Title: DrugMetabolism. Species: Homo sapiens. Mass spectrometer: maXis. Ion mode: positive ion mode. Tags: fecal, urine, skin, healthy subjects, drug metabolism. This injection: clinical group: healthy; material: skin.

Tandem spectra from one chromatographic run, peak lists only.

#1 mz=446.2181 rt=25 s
86.0910,1145 120.0609,426 123.0408,293 132.0978,10000 133.1037,666 134.0409,1078 147.0764,266 149.0565,972 150.0603,306 151.0842,346 152.0588,599 152.9853,306 195.0532,280 200.0423,399 209.0688,333 210.0386,453 211.0157,306 215.0912,293 225.0511,320 245.0692,493 247.0250,266 267.1765,293 268.9684,293 282.9657,413 288.0171,280 299.0346,559 313.0893,413 327.0007,346 337.0095,280 337.1067,386 353.0975,333 355.0790,359 380.0618,280 431.1023,280 444.1891,586 446.2155,280

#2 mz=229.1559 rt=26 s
105.0360,237 107.0753,152 113.0185,220 115.0502,161 125.0199,228 127.0736,186 127.1096,237 128.9964,220 132.0979,237 138.0275,228 141.0567,203 142.0817,634 143.0886,186 149.0566,1310 154.0833,144 158.0207,186 168.0723,177 168.9757,203 171.0624,228 179.0100,296 181.0238,271 184.0595,406 186.9889,203 197.0088,228 197.0368,220 201.0370,287 203.9451,186 204.9629,186 210.0744,372 210.1288,228 210.9911,211 211.0279,152 211.0976,211 211.1157,271 227.2483,186 229.1542,10000

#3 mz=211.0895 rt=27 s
84.0327,743 89.9346,650 96.0212,588 105.0308,4087 126.0579,650 128.9867,526 130.0117,1455 140.9969,650 142.0187,1115 149.0272,1177 149.0571,10000 164.0523,867 166.1285,991 168.0390,712 170.9648,805 171.0571,557 172.9728,712 173.0113,805 181.0376,650 182.0375,526 183.0178,959 193.0458,836 197.0417,898 199.0640,681 205.0300,774 209.0465,1207 211.0922,4707

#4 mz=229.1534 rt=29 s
81.0280,207 99.0340,251 113.0191,251 124.0393,197 125.0599,448 138.0477,197 141.9951,186 142.0817,524 143.0265,175 149.0571,2358 150.9689,207 157.0477,262 165.0471,197 166.0419,448 167.0655,251 168.0720,251 170.0517,316 173.0096,262 181.0356,207 182.0500,175 182.0853,349 184.0615,1015 186.9639,306 189.9032,218 191.0219,295 192.0632,284 192.9759,218 205.0280,273 210.1478,207 211.1000,568 220.9857,240 222.9937,197 223.0398,197 227.0638,360 229.1534,10000

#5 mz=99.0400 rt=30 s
81.0299,386 87.0022,1704 99.0396,10000

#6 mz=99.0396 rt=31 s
97.9976,565 98.9799,3999 99.0396,10000 99.4726,391

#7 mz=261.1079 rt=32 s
95.0554,534 98.9828,955 101.0559,731 121.9562,562 140.0406,674 147.0470,1011 153.0560,562 158.9769,506 162.9662,646 173.0122,674 173.9756,815 184.0416,646 187.9966,506 194.0467,703 198.0451,787 199.0966,899 201.1875,618 202.0721,590 207.0445,618 209.0345,899 211.0743,562 216.1170,618 217.0187,731 217.0831,618 231.9899,534 243.0653,562 244.1000,562 245.0992,646 261.1070,10000

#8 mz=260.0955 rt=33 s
97.0227,7331 113.0395,6165 127.0316,3166 129.0536,2833 135.0376,4501 141.0163,7664 143.0071,5000 145.0169,4834 147.0642,4334 153.0405,3832 167.0199,4667 168.0706,4667 173.0117,10000 179.0673,4834 186.9908,4001 191.0222,8502 195.0447,3832 199.0887,4667 209.0307,3332 219.0085,3499 223.0351,3332 223.0945,3166 231.0565,5166 233.0644,3166 233.9816,4168 236.9717,2666 243.0463,3166 244.1539,6332 252.0297,3332

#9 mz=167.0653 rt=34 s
96.0190,959 102.9627,681 105.0305,774 107.0478,1053 109.0126,526 120.0773,10000 120.9821,557 121.0827,4551 137.0637,743 141.0514,588 145.0283,774 147.0314,805 149.0098,526 149.0546,1300 151.0163,1610 167.0648,5728

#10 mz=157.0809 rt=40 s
82.0687,603 88.9632,457 95.0419,374 97.0618,956 99.0382,915 100.0248,1206 111.0232,624 111.0449,998 120.0408,520 124.0212,478 125.0189,353 127.0697,478 133.0315,894 138.9998,499 139.0683,936 141.0169,520 142.1001,790 143.0385,478 147.0162,520 148.0134,437 149.0122,728 153.9519,333 157.0813,10000

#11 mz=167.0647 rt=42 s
84.9555,959 91.9356,685 104.0541,822 105.0316,904 114.0405,575 120.0774,10000 121.0563,630 121.0828,1260 131.0455,575 143.0333,521 143.9942,1123 148.1214,685 161.0072,603 167.0682,6055

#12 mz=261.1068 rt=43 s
121.9896,812 168.9122,812 197.1235,476 198.9367,532 199.0210,448 210.9879,728 216.0634,532 216.1192,588 217.0083,700 227.9292,952 243.0165,1008 244.9416,728 261.1102,10000

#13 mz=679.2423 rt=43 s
126.0231,642 149.0514,467 243.1023,467 247.1288,428 313.0818,447 318.0161,545 337.1038,5757 338.1098,3347 339.1210,428 361.0812,506 365.1348,10000 366.1350,3074 367.1405,1595 388.0650,467 394.9890,331 404.1185,467 441.0729,311 446.8871,486 468.9003,311 528.9856,447 561.1006,467 579.0689,467 589.6138,486 622.0241,331 623.0591,331

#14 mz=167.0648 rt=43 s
84.9522,944 95.0799,616 99.0777,886 105.0291,347 107.0414,327 109.0200,366 112.0676,327 120.0767,3237 125.9844,751 126.0271,482 128.0396,501 128.0943,559 139.0344,347 151.0479,366 158.9886,347 162.0052,674 163.0269,366 167.0657,10000

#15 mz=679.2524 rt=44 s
149.0587,369 230.0816,323 246.9841,353 295.0878,461 296.8692,338 321.9724,276 325.1098,614 337.1060,4653 337.7910,246 338.1024,845 339.1133,461 345.0551,369 362.9527,338 364.1793,338 365.0804,461 365.1369,10000 366.1409,2949 367.1466,276 389.1295,292 425.7693,323 436.1326,338 437.9588,338 445.9641,246 446.4792,384 479.9687,384 534.9080,276 539.4077,353 569.0953,276 576.1205,446 585.0385,261 656.8568,261 676.8794,246

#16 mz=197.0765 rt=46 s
99.0816,707 102.9664,707 119.0316,875 127.0705,741 137.0614,707 143.9679,673 150.0995,875 155.8641,606 165.0511,707 172.0393,1381 172.9284,741 173.9778,606 177.0351,1111 177.0547,909 181.0540,909 188.0329,1212 191.0673,606 197.0768,10000

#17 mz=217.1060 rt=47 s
95.0838,5000 112.9836,6135 136.8995,4092 152.9866,5227 173.1264,6367 176.1172,4773 177.0271,4092 188.9715,3638 189.0428,7048 195.0438,10000 198.0725,4092 198.1142,3638 205.0103,4773 209.0673,5000

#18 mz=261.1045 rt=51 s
105.0318,690 109.0212,511 126.0424,946 135.9831,640 141.0508,563 141.0840,665 143.1036,588 152.9956,409 157.0805,1227 165.0950,614 172.0411,588 178.9975,461 187.0704,614 191.0592,1305 197.0572,870 197.0870,511 201.0441,537 209.1585,614 215.0141,461 215.1503,690 219.0496,409 220.1124,461 227.0029,563 237.9333,461 261.1075,10000

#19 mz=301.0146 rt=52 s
145.0996,504 157.0776,1486 158.0827,1432 167.0998,478 168.0647,530 169.0333,637 185.0813,1406 187.0854,530 189.0209,1061 194.0815,583 197.0761,637 204.0319,1617 207.0675,769 208.9678,663 209.0687,478 215.1014,690 219.0353,478 221.0094,610 221.0574,10000 221.1694,530 222.0613,690 223.0582,2015 230.0667,637 234.9393,478 237.0650,637 245.0087,530 249.0485,849 257.2324,716 274.0759,583 276.0157,478 283.0009,504 283.0247,504 283.1764,663 284.1172,530 299.1974,583 301.0149,504

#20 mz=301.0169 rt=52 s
87.0389,304 89.0187,255 118.9179,207 123.0442,340 153.0526,316 157.0796,1932 158.0892,425 173.0400,219 181.0443,231 185.0795,510 185.1123,267 186.0861,267 187.0349,219 191.0698,425 192.0254,352 204.0319,972 205.0240,364 219.0483,316 220.9942,219 221.0566,10000 222.0580,1945 223.0332,389 223.0571,1506 226.0428,219 230.9904,243 236.8838,207 244.0773,352 253.0732,255 258.9680,219 266.1467,219 267.0871,243 272.9714,243 282.1322,231 282.9985,364 299.2060,267 301.0172,1300

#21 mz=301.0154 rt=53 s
123.0425,233 131.0674,215 135.0756,224 157.0793,2372 162.0730,215 167.0656,280 174.0526,271 181.0810,308 185.0804,598 186.0890,2035 188.0987,215 194.0011,233 197.0575,261 201.0385,215 211.0565,205 215.0755,224 221.0581,10000 222.0606,1830 223.0555,2717 223.0986,299 224.0602,243 230.0708,196 234.9282,299 241.0228,196 245.0675,187 255.0402,215 264.0787,224 266.0662,383 272.9529,243 273.0431,187 281.0999,215 283.0952,289 284.1159,224 285.0121,196 297.1011,205 299.1398,205

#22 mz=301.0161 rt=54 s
108.0382,313 145.0836,381 157.0860,213 160.0812,246 167.0613,258 181.0797,202 185.0801,1624 186.0902,2944 187.0856,459 195.8838,313 204.0297,571 206.0304,347 208.9860,246 220.0620,235 221.0084,381 221.0586,10000 221.1097,269 222.0609,2173 223.0539,2407 224.9952,202 227.9677,224 234.0966,258 239.0494,235 241.0603,235 242.0110,224 242.0736,269 243.1180,370 253.0819,358 256.0807,313 271.1655,425 273.0028,280 276.9997,403 299.0313,202 299.0692,235 299.1240,269 301.0201,1937

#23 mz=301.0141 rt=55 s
99.0319,245 99.0704,279 137.0862,186 157.0810,1250 158.0795,287 158.9600,262 166.0684,186 167.0698,220 169.9346,194 169.9992,220 173.0094,203 185.0817,735 186.0882,2272 187.0690,228 203.0770,194 204.0243,211 206.0533,237 212.0241,186 219.0390,203 220.0523,186 221.0580,10000 222.0636,1403 223.0553,1968 232.9920,211 238.9997,228 243.0912,338 254.0852,203 255.0224,194 256.0696,253 257.1048,211 259.0974,245 270.9238,287 284.1261,211 294.9646,203 297.1128,228 301.0165,1638

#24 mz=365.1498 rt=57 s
113.0608,1420 123.1113,1080 137.0910,1420 151.0945,1420 157.0830,1080 163.0733,1023 169.0512,1023 185.0428,1363 194.9231,1023 197.0382,1137 201.0494,1137 207.0562,909 217.0786,1080 229.1068,1307 233.0773,10000 234.0803,966 235.0700,1193 237.0555,909 237.9833,1875 243.0952,2387 244.0492,1705 244.0830,1307 251.0208,1080 255.0820,966 256.8987,1250 271.0194,966 280.0714,1363 281.0071,1193 287.0268,1591 289.0347,1193 291.0798,909 319.1628,1023 347.1252,966 363.1679,1137 363.2079,1363

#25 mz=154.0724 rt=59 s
87.0239,782 96.9334,621 99.0721,552 109.0230,414 109.0621,437 109.0974,552 112.0267,690 113.9590,483 114.0419,2551 118.9395,483 128.0164,690 133.0291,644 133.0522,644 134.0551,1816 154.0730,10000

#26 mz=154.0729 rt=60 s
95.0438,516 105.0345,624 113.0123,516 114.0399,1764 115.0009,430 115.9203,409 118.0923,667 125.0533,1592 127.0043,430 133.0328,667 134.0567,2430 142.0461,516 144.0234,731 144.9686,731 151.0231,903 152.0081,366 154.0730,10000

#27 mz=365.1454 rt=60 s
115.0305,1627 127.0749,1472 157.0796,3641 191.0291,1549 195.0829,1549 201.0160,1395 204.0712,1318 207.0332,3410 209.0764,2092 229.1856,1549 231.0462,1860 232.1166,1549 233.0764,10000 234.0758,3410 237.0633,1860 242.0963,2479 244.1077,2092 261.1224,2170 271.0249,1782 273.0083,2557 278.1099,1549 290.0704,1549 312.0548,1549 322.1890,1239 351.0769,2014 362.9286,2247 363.2137,1937

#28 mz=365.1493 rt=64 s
153.0675,1582 171.0763,977 182.0023,977 195.1193,1023 201.1303,1210 207.0304,1070 225.0289,1256 227.0360,1163 233.0785,10000 234.9949,1489 237.0658,1117 237.0878,1349 243.0994,1768 244.1012,744 247.0168,837 247.1341,1117 247.9802,977 255.0739,1023 258.8851,1349 262.1068,930 264.9120,1023 274.9419,1023 299.1420,1302 302.0163,884 302.0530,837 347.1133,1954 347.1680,930 347.9045,1117

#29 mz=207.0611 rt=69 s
101.0540,696 105.0273,551 121.0594,696 128.9868,580 151.0671,870 152.0011,1014 162.0925,898 169.0129,870 171.0275,782 173.0946,667 177.0068,956 191.0379,551 195.0490,609 207.0614,10000

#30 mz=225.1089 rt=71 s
83.0456,643 95.0900,754 105.0348,782 106.0323,670 121.0248,643 131.9716,670 136.0507,922 141.9591,922 154.9309,1118 161.0602,643 180.0515,726 183.0666,922 183.9245,894 188.9848,1006 207.1017,643 214.9236,726 217.0711,447 225.1097,10000

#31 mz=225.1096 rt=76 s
123.0770,432 145.0358,540 152.9496,367 163.9317,583 170.0543,453 172.9384,432 174.0833,648 180.0435,691 184.9407,389 187.0902,540 190.9576,389 202.9699,691 209.1565,713 225.1106,10000

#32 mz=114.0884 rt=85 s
90.9088,619 90.9406,1675 100.9385,504 104.0274,573 114.0878,10000

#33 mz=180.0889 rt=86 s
111.9655,587 115.0724,557 119.0622,968 123.0403,616 125.0930,1232 137.0023,968 139.9647,1525 143.0691,616 143.1050,1730 144.0595,1788 145.0504,1085 151.0158,909 153.0540,880 158.9145,997 161.0549,792 167.0539,733 170.2178,645 171.0837,4136 180.0884,10000

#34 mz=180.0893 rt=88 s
118.0418,504 125.0534,462 125.0936,945 126.0941,483 140.0543,378 144.0638,546 150.9747,483 152.0471,883 153.0718,798 160.9873,441 161.0360,567 162.0570,483 164.0734,840 165.0959,588 166.0684,672 168.0921,672 171.0831,10000 171.8100,525 173.0825,756 180.0882,8760

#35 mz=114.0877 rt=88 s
79.0469,377 90.9421,1059 114.0871,10000

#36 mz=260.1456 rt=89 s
107.0810,248 125.0929,535 139.0746,222 143.0784,274 143.1030,1906 171.0820,3799 172.0941,379 173.0766,261 178.8525,222 180.0892,10000 181.0922,300 185.0474,457 185.0756,431 190.0747,483 192.9761,339 198.1004,313 201.0151,274 215.0312,614 217.0293,352 217.0845,797 218.0736,248 219.0251,601 220.1679,470 221.0113,287 231.0799,209 235.0871,574 243.0460,692

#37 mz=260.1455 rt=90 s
97.0949,260 125.0964,587 132.0995,712 133.0094,250 143.1046,3147 144.1057,173 145.1079,279 163.9777,183 165.0711,221 171.0846,5073 172.9492,154 173.1196,173 178.9956,221 179.0821,318 180.0881,10000 181.0675,221 182.0583,212 187.0282,269 190.0412,173 190.9583,212 192.9764,202 199.0688,308 200.0632,414 201.0026,260 205.0744,279 214.0358,346 215.0212,173 216.0891,221 217.0718,2012 231.0834,433 235.0822,443 243.0287,337 244.1156,212

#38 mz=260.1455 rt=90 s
86.0942,195 111.0721,188 123.0742,165 125.0919,541 126.0939,173 127.0016,150 132.0995,293 143.1034,1481 144.1129,188 145.0658,241 150.9666,173 153.0879,158 159.0339,188 162.0753,556 165.0862,158 170.0602,158 171.0839,3918 171.8506,263 177.9905,158 180.0887,10000 182.0856,737 183.9935,195 186.9390,158 188.9821,158 189.0899,271 199.0618,902 203.0002,226 214.1078,158 215.0345,316 228.0102,150 231.0842,414 235.0846,474 242.0786,226 245.0689,226 246.9885,203 248.1144,195

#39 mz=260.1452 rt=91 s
100.1061,219 104.9420,228 107.0796,511 125.0929,1708 130.9836,219 143.1027,3032 143.9481,247 144.0595,247 144.1057,192 145.1134,329 157.9644,219 162.0790,475 171.0847,3745 171.2082,256 172.0851,447 173.0460,237 173.0787,256 176.9797,192 177.0691,301 178.9826,210 179.0648,301 180.0899,10000 180.9952,347 181.0895,493 189.0209,256 197.0403,219 199.0668,210 215.0179,210 217.0145,320 217.0730,1753 218.0753,320 232.0822,393 235.1095,292 243.0318,1479 244.0222,210 249.1684,411

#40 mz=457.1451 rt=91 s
125.0968,1169 156.0965,984 181.0513,1354 183.0990,1293 201.0062,677 210.0829,739 217.0753,769 235.0893,1016 238.1120,615 267.0629,646 267.1219,923 271.0527,831 279.0263,1538 283.0331,984 283.1128,739 285.0746,1108 294.0778,646 295.0512,615 295.0753,892 295.1306,1108 297.0385,6646 298.0466,1415 298.0941,739 301.0341,769 313.0613,769 315.0476,10000 321.1364,615 327.0210,831 330.9436,646 334.0160,707 342.0762,769 346.0467,739 352.0624,646 375.0996,646 397.1624,707 457.1435,1477
